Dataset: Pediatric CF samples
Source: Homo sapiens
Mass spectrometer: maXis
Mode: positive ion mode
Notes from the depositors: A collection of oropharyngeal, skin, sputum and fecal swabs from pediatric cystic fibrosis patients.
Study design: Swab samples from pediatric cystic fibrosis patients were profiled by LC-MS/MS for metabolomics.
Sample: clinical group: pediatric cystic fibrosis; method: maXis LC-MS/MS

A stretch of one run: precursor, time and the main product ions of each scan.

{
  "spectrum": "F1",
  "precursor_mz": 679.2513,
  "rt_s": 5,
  "peakList": [[337.1036, 34], [338.1034, 9], [365.1342, 100], [366.1376, 20], [367.1251, 3]]
}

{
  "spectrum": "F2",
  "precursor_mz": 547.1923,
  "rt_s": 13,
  "peakList": [[233.0759, 16], [337.1032, 100], [338.1049, 16], [339.1060, 4]]
}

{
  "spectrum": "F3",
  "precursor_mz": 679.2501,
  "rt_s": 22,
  "peakList": [[337.1050, 43], [338.1066, 9], [365.1346, 100], [366.1371, 23], [367.1380, 3]]
}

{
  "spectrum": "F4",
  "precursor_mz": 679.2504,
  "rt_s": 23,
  "peakList": [[337.1037, 61], [338.1074, 10], [365.1357, 100], [366.1397, 28], [367.1421, 4]]
}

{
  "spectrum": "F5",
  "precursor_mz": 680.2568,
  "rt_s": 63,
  "peakList": [[337.1020, 58], [337.1928, 3], [338.1055, 9], [364.8169, 3], [365.1338, 100], [365.1988, 6], [366.1392, 26], [367.1499, 7], [439.0999, 2], [442.0361, 2], [469.0447, 2], [546.9236, 2]]
}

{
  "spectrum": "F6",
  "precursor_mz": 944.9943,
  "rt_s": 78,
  "peakList": [[183.0977, 77], [233.0753, 34], [235.0842, 31], [261.1014, 47], [277.0799, 38], [337.1114, 58], [349.1967, 31], [366.1320, 35], [383.1290, 39], [659.2382, 49], [826.6652, 31], [828.6291, 40], [916.5731, 38], [945.0018, 100]]
}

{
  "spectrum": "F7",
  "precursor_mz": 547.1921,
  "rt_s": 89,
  "peakList": [[169.0882, 5], [177.1311, 5], [181.0867, 5], [197.0105, 5], [200.9805, 6], [227.0363, 7], [233.0764, 31], [247.0814, 6], [262.1109, 7], [307.1524, 5], [307.9825, 6], [335.8090, 5], [337.1032, 100], [338.1105, 39], [345.1114, 5], [353.0265, 5], [397.0043, 6], [503.1391, 5]]
}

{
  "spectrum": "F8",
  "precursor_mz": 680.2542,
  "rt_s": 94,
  "peakList": [[243.1266, 3], [337.1027, 60], [338.1056, 18], [340.1099, 2], [365.1346, 100], [366.1396, 29], [367.1415, 7], [394.8911, 3], [437.9077, 3], [461.0363, 3], [499.5629, 2], [514.7286, 2], [566.9797, 3], [576.7554, 3], [596.6926, 2], [677.2304, 2]]
}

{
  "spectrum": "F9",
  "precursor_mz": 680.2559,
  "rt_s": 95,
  "peakList": [[308.8643, 3], [337.1025, 38], [338.1060, 8], [365.1349, 100], [366.1382, 27], [367.1335, 4], [368.8193, 2], [382.9097, 2], [434.7655, 2], [453.0032, 2], [492.9167, 2]]
}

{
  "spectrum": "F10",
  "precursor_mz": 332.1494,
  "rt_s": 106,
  "peakList": [[77.0380, 2], [96.0520, 2], [105.0335, 80], [106.0378, 5], [149.0599, 100], [150.0613, 11], [151.0637, 4], [165.1136, 2], [179.1707, 2], [228.8871, 2], [246.9120, 2]]
}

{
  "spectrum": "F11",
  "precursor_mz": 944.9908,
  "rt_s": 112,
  "peakList": [[233.0794, 82], [365.1129, 51], [366.1466, 56], [559.9257, 66], [592.9610, 46], [606.8909, 49], [718.6642, 39], [741.0117, 50], [854.1943, 35], [944.9857, 100]]
}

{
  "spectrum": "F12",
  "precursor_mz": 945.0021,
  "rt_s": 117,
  "peakList": [[183.1022, 34], [275.1663, 27], [337.1112, 52], [338.1015, 60], [365.1339, 24], [398.7985, 29], [491.0266, 78], [550.8754, 25], [608.7545, 29], [646.8605, 30], [706.6772, 26], [746.0420, 31], [911.1176, 28], [945.0048, 100]]
}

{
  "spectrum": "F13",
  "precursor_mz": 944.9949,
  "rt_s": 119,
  "peakList": [[183.1052, 85], [199.0672, 35], [233.0748, 48], [261.1150, 47], [337.0995, 83], [365.1277, 48], [554.7076, 31], [628.7675, 35], [650.8086, 35], [744.4169, 41], [757.3163, 35], [800.6426, 33], [944.9887, 100]]
}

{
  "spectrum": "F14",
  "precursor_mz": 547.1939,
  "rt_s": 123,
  "peakList": [[105.0322, 4], [141.0885, 3], [164.9227, 3], [207.0546, 3], [233.0794, 16], [234.0726, 4], [234.0930, 4], [289.0465, 3], [337.1034, 100], [337.9826, 4], [338.1089, 29], [339.1103, 5], [357.8696, 3], [438.0112, 3], [452.9779, 3], [489.9964, 3]]
}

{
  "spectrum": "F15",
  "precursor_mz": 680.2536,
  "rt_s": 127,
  "peakList": [[219.0907, 3], [318.0705, 2], [337.1051, 44], [338.1090, 4], [339.1109, 7], [340.1270, 2], [365.1337, 100], [366.1365, 20], [367.1377, 4], [452.2394, 2], [481.1681, 2]]
}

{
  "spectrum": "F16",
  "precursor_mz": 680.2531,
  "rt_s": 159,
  "peakList": [[243.0992, 2], [337.1046, 49], [338.1106, 7], [365.1349, 100], [366.1378, 25]]
}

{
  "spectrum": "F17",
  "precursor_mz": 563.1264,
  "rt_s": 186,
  "peakList": [[219.0123, 6], [238.0301, 5], [251.1255, 100], [252.0505, 4], [252.1297, 22], [286.0584, 4], [287.0442, 4], [308.1184, 3], [313.0572, 7], [322.1332, 4], [327.0655, 4], [333.0826, 4], [337.1039, 23], [343.0728, 4], [365.1324, 14], [403.0882, 9], [445.0945, 4], [517.1122, 6]]
}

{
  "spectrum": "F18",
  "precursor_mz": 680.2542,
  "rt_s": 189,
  "peakList": [[337.1039, 40], [338.1093, 8], [365.1343, 100], [366.1398, 19], [367.1404, 3]]
}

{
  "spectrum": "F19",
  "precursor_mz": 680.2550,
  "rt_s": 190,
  "peakList": [[337.1046, 37], [338.1071, 8], [365.1340, 100], [366.1380, 24], [367.1434, 4]]
}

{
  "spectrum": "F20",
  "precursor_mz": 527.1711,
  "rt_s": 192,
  "peakList": [[173.1302, 10], [205.0840, 10], [206.0448, 10], [215.1048, 15], [215.1351, 10], [270.0718, 10], [304.9682, 11], [314.1066, 10], [329.0710, 12], [338.0995, 12], [365.1313, 11], [375.1297, 10], [377.1110, 10], [435.2221, 10], [467.1086, 12], [467.1581, 11], [525.2906, 100], [527.1719, 27]]
}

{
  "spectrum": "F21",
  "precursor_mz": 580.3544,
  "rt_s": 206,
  "peakList": [[89.0607, 5], [133.0834, 6], [155.1006, 5], [167.0695, 5], [181.0433, 5], [207.1016, 18], [232.0692, 5], [265.1385, 19], [267.1583, 29], [277.1446, 6], [306.0083, 6], [337.1042, 100], [338.1039, 21], [339.1066, 5], [365.1360, 7], [371.3221, 6], [387.1386, 13], [449.5430, 6]]
}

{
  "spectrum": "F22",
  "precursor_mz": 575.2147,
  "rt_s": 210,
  "peakList": [[149.0588, 15], [181.0477, 10], [233.0790, 11], [249.1180, 9], [261.1081, 37], [262.1153, 7], [265.1365, 10], [267.0828, 8], [287.0546, 8], [291.1164, 11], [315.0522, 9], [317.0093, 8], [337.1043, 100], [338.1107, 10], [365.1328, 85], [366.1436, 11], [376.9611, 7], [381.0030, 8]]
}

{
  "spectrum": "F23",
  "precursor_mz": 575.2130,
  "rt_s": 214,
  "peakList": [[83.0464, 8], [133.0858, 14], [149.0571, 14], [163.0719, 8], [194.1081, 9], [251.0855, 10], [259.0984, 7], [261.1053, 61], [262.1126, 7], [265.1363, 17], [299.0654, 7], [337.1026, 100], [338.1100, 11], [347.0484, 8], [365.1370, 96], [366.1332, 13], [573.2070, 11], [575.2098, 46]]
}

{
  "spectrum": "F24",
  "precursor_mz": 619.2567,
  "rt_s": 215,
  "peakList": [[229.0555, 4], [263.1181, 4], [279.1547, 5], [292.0547, 5], [303.1173, 4], [307.1441, 5], [311.1460, 16], [337.1023, 10], [349.1064, 24], [353.1552, 4], [365.1311, 4], [381.0845, 4], [452.1686, 4], [473.1960, 9], [490.7592, 5], [557.2781, 4], [616.3430, 6], [619.2571, 100]]
}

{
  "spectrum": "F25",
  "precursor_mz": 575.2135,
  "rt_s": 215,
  "peakList": [[139.0737, 5], [149.0589, 9], [193.0509, 5], [221.1413, 7], [245.0731, 5], [261.1079, 18], [265.1453, 15], [337.1017, 100], [338.1093, 15], [365.1342, 63], [366.1379, 21], [370.1133, 6], [400.0490, 5], [403.0705, 5], [415.7216, 5], [453.1992, 6], [573.1998, 5], [575.2059, 53]]
}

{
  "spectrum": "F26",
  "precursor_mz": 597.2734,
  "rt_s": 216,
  "peakList": [[99.0429, 11], [189.1298, 12], [193.1199, 9], [211.1304, 19], [217.1212, 57], [218.1277, 13], [235.1324, 62], [235.2053, 11], [236.1354, 19], [249.1110, 10], [253.1446, 39], [267.1546, 15], [281.1380, 13], [283.1416, 18], [337.1032, 100], [338.1130, 13], [365.1310, 11], [366.1380, 12]]
}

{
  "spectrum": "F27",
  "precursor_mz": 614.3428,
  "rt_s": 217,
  "peakList": [[135.0786, 6], [165.1238, 7], [181.0477, 12], [205.0472, 6], [211.1312, 6], [217.1195, 7], [249.1135, 10], [250.1155, 5], [264.1067, 5], [267.1536, 10], [268.1625, 11], [270.1639, 5], [365.1489, 15], [366.1368, 6], [377.1066, 5], [444.5208, 5], [448.0784, 5], [614.3442, 100]]
}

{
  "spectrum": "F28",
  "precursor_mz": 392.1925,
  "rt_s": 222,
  "peakList": [[105.0316, 6], [137.0558, 4], [162.0655, 4], [172.0586, 12], [181.0499, 7], [188.0535, 5], [193.0472, 6], [199.0596, 4], [215.0555, 4], [219.0385, 4], [240.0797, 4], [260.1497, 100], [260.2384, 3], [261.1499, 15], [267.0899, 4], [297.0610, 4], [307.1422, 4], [390.2553, 6]]
}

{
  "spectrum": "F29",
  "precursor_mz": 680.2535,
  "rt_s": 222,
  "peakList": [[337.1039, 52], [338.1092, 11], [365.1347, 100], [366.1394, 27], [367.1462, 3]]
}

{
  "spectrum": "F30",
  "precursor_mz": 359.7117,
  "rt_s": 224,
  "peakList": [[89.0587, 7], [105.0323, 46], [106.0350, 6], [133.0848, 14], [144.9325, 5], [149.0155, 7], [155.0717, 7], [163.0292, 6], [163.0759, 100], [164.0778, 21], [177.1131, 6], [181.0492, 16], [227.0561, 7], [238.0598, 6], [251.0803, 11], [273.0602, 10], [277.0943, 6], [287.0722, 8]]
}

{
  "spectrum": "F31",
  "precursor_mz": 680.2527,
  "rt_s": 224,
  "peakList": [[337.1030, 52], [338.1083, 12], [365.1338, 100], [366.1373, 27], [367.1356, 3]]
}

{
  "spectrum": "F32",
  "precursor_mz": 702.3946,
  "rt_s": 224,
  "peakList": [[145.0454, 6], [163.0766, 9], [179.1035, 6], [221.1122, 5], [335.1873, 5], [363.1070, 6], [365.1351, 17], [366.1360, 5], [367.1990, 6], [389.2046, 7], [399.4925, 6], [450.1035, 5], [475.1484, 6], [547.7263, 5], [565.7829, 5], [577.8862, 5], [638.0226, 5], [702.3947, 100]]
}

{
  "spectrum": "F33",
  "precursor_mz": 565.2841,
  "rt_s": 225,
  "peakList": [[120.0778, 8], [191.0786, 7], [219.1522, 11], [220.1516, 9], [249.1504, 10], [251.1264, 28], [261.1037, 10], [279.1316, 8], [292.1662, 8], [325.1240, 7], [337.1030, 100], [338.1058, 54], [365.1346, 19], [366.1357, 9], [376.1755, 7], [387.2158, 8], [442.2172, 34], [442.7231, 19]]
}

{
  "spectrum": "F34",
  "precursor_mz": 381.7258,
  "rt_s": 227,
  "peakList": [[89.0586, 59], [115.0393, 32], [133.0866, 87], [149.0553, 100], [177.1162, 91], [199.0459, 35], [201.0972, 37], [240.0753, 34], [251.0839, 57], [259.0832, 48], [291.1225, 29], [296.1050, 36], [343.1066, 30], [356.1081, 30], [359.1874, 33], [368.6636, 43], [379.2090, 45], [380.1846, 39]]
}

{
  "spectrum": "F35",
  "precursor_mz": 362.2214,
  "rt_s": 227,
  "peakList": [[77.0402, 6], [81.0779, 6], [105.0335, 67], [106.0432, 5], [163.0760, 100], [164.0803, 19], [165.0820, 7], [173.0180, 7], [181.0524, 9], [197.0157, 11], [199.0479, 6], [207.1191, 6], [211.0743, 6], [240.1241, 6], [241.0183, 6], [265.0692, 7], [296.7546, 5], [345.1777, 8]]
}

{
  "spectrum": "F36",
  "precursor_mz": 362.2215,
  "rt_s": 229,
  "peakList": [[95.0113, 4], [105.0331, 33], [106.0373, 5], [141.0858, 5], [145.0649, 7], [163.0752, 100], [164.0748, 9], [181.0495, 10], [187.1106, 4], [215.0171, 5], [219.0351, 4], [245.0685, 6], [252.0628, 4], [265.0576, 4], [267.9785, 4], [269.1151, 5], [329.1147, 4], [346.0655, 4]]
}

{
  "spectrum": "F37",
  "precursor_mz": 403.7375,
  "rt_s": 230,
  "peakList": [[133.0859, 100], [149.0569, 53], [163.0762, 60], [168.0715, 33], [177.1132, 60], [217.0817, 35], [233.0854, 37], [237.0830, 33], [277.0904, 35], [292.0987, 45], [307.0998, 34], [316.0872, 50], [330.1080, 51], [331.1124, 42], [337.0911, 44], [339.1332, 37], [368.1225, 38], [383.1435, 40]]
}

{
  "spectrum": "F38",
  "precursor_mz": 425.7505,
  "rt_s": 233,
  "peakList": [[89.0579, 100], [101.0614, 33], [133.0826, 42], [144.0716, 22], [167.0662, 58], [176.1034, 25], [177.1120, 59], [207.1008, 25], [225.1450, 32], [232.0713, 35], [239.1434, 32], [273.0842, 24], [283.1711, 29], [295.0396, 42], [313.0544, 23], [314.9698, 22], [321.1129, 21], [360.2001, 21]]
}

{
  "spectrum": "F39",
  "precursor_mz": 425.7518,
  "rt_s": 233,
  "peakList": [[89.0615, 22], [121.0989, 29], [133.0854, 100], [161.0598, 20], [167.0712, 83], [168.0724, 23], [177.1111, 50], [187.0833, 20], [205.0912, 20], [209.0807, 28], [221.1350, 30], [249.0593, 20], [251.1303, 35], [262.1338, 22], [289.0972, 19], [344.1169, 21], [391.1912, 23], [403.2043, 32]]
}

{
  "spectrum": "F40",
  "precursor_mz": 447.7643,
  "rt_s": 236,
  "peakList": [[89.0610, 88], [133.0860, 100], [144.0736, 26], [177.1124, 95], [206.0725, 25], [221.1367, 35], [233.0742, 29], [245.0679, 28], [245.1144, 24], [247.1013, 26], [261.1092, 44], [263.0829, 50], [283.1743, 40], [287.1488, 25], [425.2238, 28], [426.2410, 27], [427.1064, 28], [445.2731, 25]]
}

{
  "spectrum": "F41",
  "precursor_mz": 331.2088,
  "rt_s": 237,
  "peakList": [[84.0828, 4], [105.0340, 72], [105.0582, 3], [106.0379, 7], [107.0361, 3], [125.0726, 3], [135.0487, 3], [137.0665, 3], [138.9689, 3], [147.0787, 3], [149.0598, 100], [150.0627, 12], [171.0287, 5], [192.0771, 4], [214.0659, 4], [245.0685, 6], [247.0956, 7], [331.2086, 28]]
}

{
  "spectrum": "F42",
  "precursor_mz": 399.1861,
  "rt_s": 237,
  "peakList": [[149.0314, 4], [173.0647, 7], [175.0816, 4], [191.0744, 14], [193.0708, 15], [211.0862, 55], [227.0558, 7], [229.0908, 100], [230.0930, 31], [231.0906, 11], [245.0665, 4], [247.1022, 78], [248.1063, 19], [249.0996, 9], [263.0769, 4], [381.1735, 14], [383.1693, 4], [399.1824, 17]]
}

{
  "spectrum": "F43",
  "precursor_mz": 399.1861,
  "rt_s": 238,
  "peakList": [[186.0628, 8], [191.0773, 20], [192.0764, 8], [193.0699, 13], [194.0705, 8], [195.0451, 7], [203.1131, 9], [209.0511, 7], [211.0916, 32], [229.0906, 96], [230.0882, 11], [231.0898, 21], [245.0691, 14], [247.1008, 100], [248.1009, 18], [249.0925, 11], [263.0767, 11], [399.1839, 16]]
}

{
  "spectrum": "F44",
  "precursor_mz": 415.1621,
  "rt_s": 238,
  "peakList": [[105.0307, 7], [153.0222, 6], [167.0690, 7], [177.0443, 6], [181.0878, 5], [189.0463, 10], [197.0480, 5], [201.0495, 5], [209.0502, 20], [210.1084, 5], [227.0565, 49], [227.0860, 7], [229.0929, 12], [233.0779, 10], [245.0690, 100], [246.0726, 12], [263.0783, 82], [264.0824, 14]]
}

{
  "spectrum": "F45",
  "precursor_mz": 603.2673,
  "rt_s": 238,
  "peakList": [[157.1236, 9], [213.0500, 8], [227.0588, 28], [228.1336, 9], [233.0114, 8], [245.0693, 34], [261.1066, 16], [263.0793, 72], [265.0807, 19], [281.0827, 11], [293.1302, 10], [307.1575, 11], [337.1003, 18], [365.1361, 63], [366.1447, 8], [385.0877, 9], [415.1635, 100], [509.4709, 9]]
}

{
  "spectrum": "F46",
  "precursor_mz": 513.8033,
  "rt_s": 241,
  "peakList": [[133.0869, 87], [134.0896, 68], [144.0753, 50], [145.0810, 68], [146.0975, 54], [149.0590, 78], [150.0635, 61], [177.1086, 100], [188.0982, 64], [221.1381, 76], [337.1088, 56], [365.1328, 98], [393.1566, 56], [425.8036, 50], [443.0861, 58], [445.2118, 55], [450.1584, 55], [469.1672, 58]]
}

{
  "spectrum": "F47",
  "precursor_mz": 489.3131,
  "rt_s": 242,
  "peakList": [[123.0405, 15], [177.1120, 18], [181.0445, 12], [221.1328, 17], [223.1269, 12], [233.0754, 100], [234.0799, 13], [253.0721, 18], [277.1394, 23], [279.0677, 44], [279.1205, 34], [279.1584, 38], [280.0732, 20], [281.0979, 16], [281.1353, 35], [281.1732, 28], [283.1781, 15], [287.0615, 11]]
}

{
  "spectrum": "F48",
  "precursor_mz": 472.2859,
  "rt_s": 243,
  "peakList": [[105.0371, 7], [134.0812, 3], [151.0431, 3], [224.0439, 3], [224.1297, 3], [233.0762, 39], [234.0856, 5], [241.0813, 4], [261.1078, 100], [262.1105, 12], [263.1223, 23], [264.1346, 4], [264.7147, 4], [265.0959, 4], [265.1421, 16], [271.0637, 3], [283.0241, 6], [309.0643, 3]]
}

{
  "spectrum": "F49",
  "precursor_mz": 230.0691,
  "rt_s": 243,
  "peakList": [[77.0377, 3], [100.9888, 2], [105.0332, 100], [106.0369, 11], [149.0598, 57], [150.0623, 12], [160.9895, 11], [163.0257, 5], [179.0004, 13], [180.0047, 2], [181.0374, 2], [184.0025, 2], [197.0111, 22], [198.0131, 2], [202.0131, 5], [215.0216, 52]]
}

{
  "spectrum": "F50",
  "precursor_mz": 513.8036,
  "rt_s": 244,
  "peakList": [[89.0572, 7], [133.0847, 24], [155.1008, 8], [177.1107, 13], [181.0514, 9], [209.1079, 5], [221.1338, 6], [230.0724, 6], [233.0775, 100], [234.0853, 14], [283.0239, 11], [283.1732, 6], [285.1330, 7], [286.0594, 6], [303.1044, 6], [305.1300, 19], [307.1499, 8], [512.1306, 5]]
}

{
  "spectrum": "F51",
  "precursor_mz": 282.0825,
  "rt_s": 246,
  "peakList": [[105.0346, 27], [149.0611, 44], [150.0651, 8], [160.9892, 18], [161.1249, 8], [179.0023, 25], [197.0053, 16], [199.0425, 10], [200.0466, 12], [202.0548, 9], [207.1374, 8], [215.0200, 100], [225.0572, 12], [226.0618, 15], [227.0520, 10], [229.8846, 8], [267.0547, 8], [271.0880, 13]]
}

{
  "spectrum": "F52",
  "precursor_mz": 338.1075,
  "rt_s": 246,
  "peakList": [[105.0333, 49], [106.0359, 15], [145.0170, 7], [149.0602, 12], [160.9909, 21], [161.9925, 8], [178.9997, 41], [180.0048, 9], [181.0345, 14], [197.0101, 44], [202.0111, 8], [215.0220, 100], [216.0258, 22], [219.0147, 9], [233.0335, 8], [267.0516, 11], [268.0553, 7], [285.0607, 15]]
}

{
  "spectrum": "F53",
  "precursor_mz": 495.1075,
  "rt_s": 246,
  "peakList": [[151.0404, 8], [160.9884, 13], [179.0015, 18], [181.0455, 10], [197.0108, 39], [215.0213, 74], [233.0319, 8], [237.0844, 7], [249.0423, 28], [267.0528, 78], [268.0564, 10], [283.1511, 7], [285.0187, 9], [285.0630, 100], [286.0687, 7], [297.1471, 12], [303.0294, 37], [305.0220, 7]]
}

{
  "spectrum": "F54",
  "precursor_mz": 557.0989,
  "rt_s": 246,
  "peakList": [[133.0862, 6], [144.0778, 4], [149.0607, 4], [177.1142, 5], [197.0067, 4], [215.0246, 6], [249.0426, 19], [267.0528, 22], [285.0633, 37], [327.0148, 4], [347.0098, 52], [348.0095, 4], [349.0084, 5], [349.1651, 4], [349.1935, 7], [365.0195, 100], [366.0235, 13], [367.0179, 8]]
}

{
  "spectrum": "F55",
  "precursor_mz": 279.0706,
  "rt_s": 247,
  "peakList": [[105.0325, 66], [119.0174, 6], [146.0309, 6], [149.0615, 39], [163.0224, 7], [181.0346, 39], [182.0803, 6], [184.0291, 6], [189.0409, 7], [197.0265, 9], [199.0442, 100], [200.0469, 12], [201.0439, 7], [207.0737, 7], [215.0195, 25], [223.0789, 13], [251.0745, 7], [277.0438, 6]]
}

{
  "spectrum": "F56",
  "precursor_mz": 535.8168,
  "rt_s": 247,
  "peakList": [[133.0849, 83], [144.0753, 15], [166.0887, 20], [177.1124, 41], [233.0734, 45], [263.1351, 16], [280.1440, 17], [283.1772, 15], [295.0824, 13], [297.1546, 14], [323.1451, 50], [325.1942, 100], [325.2808, 15], [327.1331, 13], [329.1298, 15], [337.1114, 20], [365.0233, 14], [429.1497, 14]]
}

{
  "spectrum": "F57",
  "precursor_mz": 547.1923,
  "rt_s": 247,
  "peakList": [[233.0780, 11], [234.0832, 3], [335.1787, 3], [337.1028, 100], [338.1061, 18], [339.1068, 4]]
}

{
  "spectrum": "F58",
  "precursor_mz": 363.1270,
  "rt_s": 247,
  "peakList": [[105.0314, 40], [163.0755, 27], [168.0482, 34], [177.0567, 28], [195.0701, 39], [199.0775, 54], [207.0589, 27], [215.0233, 37], [219.0754, 29], [258.0888, 28], [264.0943, 31], [267.0531, 69], [267.0872, 52], [273.0944, 27], [282.1064, 34], [285.0607, 100], [353.1046, 68], [363.1296, 35]]
}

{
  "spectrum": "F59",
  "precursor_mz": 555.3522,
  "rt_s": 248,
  "peakList": [[89.0618, 33], [133.0850, 56], [177.1103, 58], [221.1392, 13], [232.1301, 17], [285.0616, 14], [327.1755, 9], [337.1055, 11], [347.0138, 40], [363.1290, 12], [365.0201, 100], [366.0172, 9], [367.0251, 11], [419.2283, 9], [499.2003, 9], [511.1255, 9], [525.2908, 9], [553.2979, 14]]
}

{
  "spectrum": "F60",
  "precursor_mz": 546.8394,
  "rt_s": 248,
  "peakList": [[233.0772, 12], [337.1039, 100], [338.1062, 21], [339.1062, 3]]
}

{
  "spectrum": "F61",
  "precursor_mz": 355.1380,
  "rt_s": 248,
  "peakList": [[105.0309, 14], [107.0486, 10], [160.9884, 20], [181.0323, 10], [193.1156, 10], [199.0401, 20], [215.0227, 100], [225.0592, 46], [249.0474, 11], [261.1262, 12], [267.0517, 33], [269.0840, 32], [271.0847, 10], [279.1382, 16], [285.0627, 44], [295.0424, 24], [313.0570, 19], [353.1885, 31]]
}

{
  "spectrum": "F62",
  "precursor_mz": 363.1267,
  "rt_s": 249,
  "peakList": [[105.0323, 100], [106.0348, 25], [149.0574, 23], [163.0761, 21], [167.0696, 21], [177.0533, 22], [195.0665, 25], [215.0269, 25], [228.0687, 23], [237.0236, 18], [258.0800, 27], [261.1214, 21], [267.0523, 29], [279.1408, 19], [282.0974, 33], [285.0630, 27], [336.1034, 19], [361.2010, 20]]
}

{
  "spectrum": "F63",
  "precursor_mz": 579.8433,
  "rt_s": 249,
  "peakList": [[89.0578, 31], [133.0860, 100], [166.0862, 22], [177.1112, 62], [195.1252, 16], [221.1360, 21], [233.0780, 11], [265.1423, 13], [283.1712, 25], [327.1961, 17], [337.1002, 49], [365.1357, 54], [366.1354, 24], [367.1407, 66], [368.1389, 17], [571.3218, 12], [571.8298, 13], [579.8464, 17]]
}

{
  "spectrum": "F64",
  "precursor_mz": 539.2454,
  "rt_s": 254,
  "peakList": [[169.1263, 4], [171.0272, 4], [193.0450, 4], [235.0273, 4], [255.1200, 4], [263.1417, 8], [277.0982, 4], [279.1525, 4], [281.0707, 4], [325.2910, 4], [329.0793, 5], [337.1012, 4], [365.1419, 4], [390.9981, 4], [402.0429, 4], [477.2433, 24], [478.2421, 5], [539.2435, 100]]
}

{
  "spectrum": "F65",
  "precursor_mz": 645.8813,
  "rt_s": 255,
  "peakList": [[133.0845, 100], [144.0778, 45], [149.0601, 81], [153.0490, 20], [166.0932, 34], [175.1021, 30], [177.1133, 27], [210.1129, 41], [221.1375, 42], [232.1304, 21], [239.1419, 24], [276.1553, 21], [283.1720, 64], [309.1860, 24], [327.2042, 24], [337.1110, 19], [643.2321, 31], [645.8821, 24]]
}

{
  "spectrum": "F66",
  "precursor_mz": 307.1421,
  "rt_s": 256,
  "peakList": [[84.9607, 3], [95.0235, 2], [105.0338, 3], [137.0974, 3], [155.0369, 5], [156.0395, 3], [158.9767, 2], [173.0474, 19], [181.0144, 2], [191.0583, 35], [192.0620, 4], [209.0689, 100], [210.0712, 8], [211.0703, 4], [227.0794, 11], [305.1330, 3]]
}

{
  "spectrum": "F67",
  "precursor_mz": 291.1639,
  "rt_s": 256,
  "peakList": [[113.0820, 3], [139.0596, 3], [157.0679, 5], [159.0749, 4], [175.0802, 12], [176.0785, 5], [191.0601, 3], [192.0631, 3], [193.0910, 100], [194.0922, 30], [195.0915, 11], [209.0682, 18], [213.0954, 4], [231.1054, 13], [255.1401, 15], [256.1405, 4], [273.1515, 10], [274.1532, 10]]
}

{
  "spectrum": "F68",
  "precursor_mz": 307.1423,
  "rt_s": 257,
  "peakList": [[105.0320, 3], [146.9955, 2], [148.0803, 2], [155.0374, 11], [173.0478, 19], [174.0537, 3], [191.0595, 28], [193.0875, 3], [209.0689, 100], [210.0724, 7], [210.0980, 2], [215.0221, 3], [227.0805, 6]]
}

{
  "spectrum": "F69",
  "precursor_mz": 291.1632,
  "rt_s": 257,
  "peakList": [[95.0862, 5], [134.0645, 4], [135.0827, 4], [147.1164, 4], [157.0720, 14], [163.1158, 6], [175.0804, 24], [176.0820, 6], [193.0916, 100], [194.0933, 27], [195.0917, 16], [205.0898, 5], [209.0705, 18], [213.0905, 5], [214.0896, 5], [231.1089, 7], [273.1538, 10], [275.1494, 6]]
}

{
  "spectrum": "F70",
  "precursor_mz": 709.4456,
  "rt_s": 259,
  "peakList": [[133.0873, 28], [144.0786, 8], [172.1157, 5], [177.1072, 13], [203.1236, 5], [232.1251, 4], [233.0783, 6], [365.1328, 100], [365.1878, 10], [366.1305, 19], [367.0931, 5], [367.1447, 5], [447.2342, 5], [474.2793, 7], [591.3275, 4], [596.5334, 4], [609.0351, 4], [687.7411, 5]]
}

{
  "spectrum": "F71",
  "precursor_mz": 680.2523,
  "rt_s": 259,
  "peakList": [[337.1033, 43], [338.1080, 12], [365.1357, 100], [366.1377, 20], [367.1423, 5]]
}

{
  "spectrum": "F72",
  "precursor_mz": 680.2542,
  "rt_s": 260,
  "peakList": [[337.1031, 63], [338.1041, 9], [365.1346, 100], [366.1385, 21], [367.1409, 3]]
}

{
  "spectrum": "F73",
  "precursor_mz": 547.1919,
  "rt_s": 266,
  "peakList": [[233.0775, 20], [234.0832, 3], [335.1810, 10], [336.1818, 3], [337.1037, 100], [338.1059, 19], [339.1045, 3]]
}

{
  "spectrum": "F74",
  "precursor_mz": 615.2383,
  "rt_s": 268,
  "peakList": [[217.1267, 7], [218.1197, 8], [260.0988, 8], [275.1062, 8], [283.1645, 11], [303.1239, 20], [307.1602, 9], [317.1106, 7], [327.1434, 7], [337.1011, 28], [343.0475, 7], [363.0677, 9], [409.0739, 7], [453.1077, 6], [458.0579, 8], [497.6755, 7], [514.2051, 7], [615.2404, 100]]
}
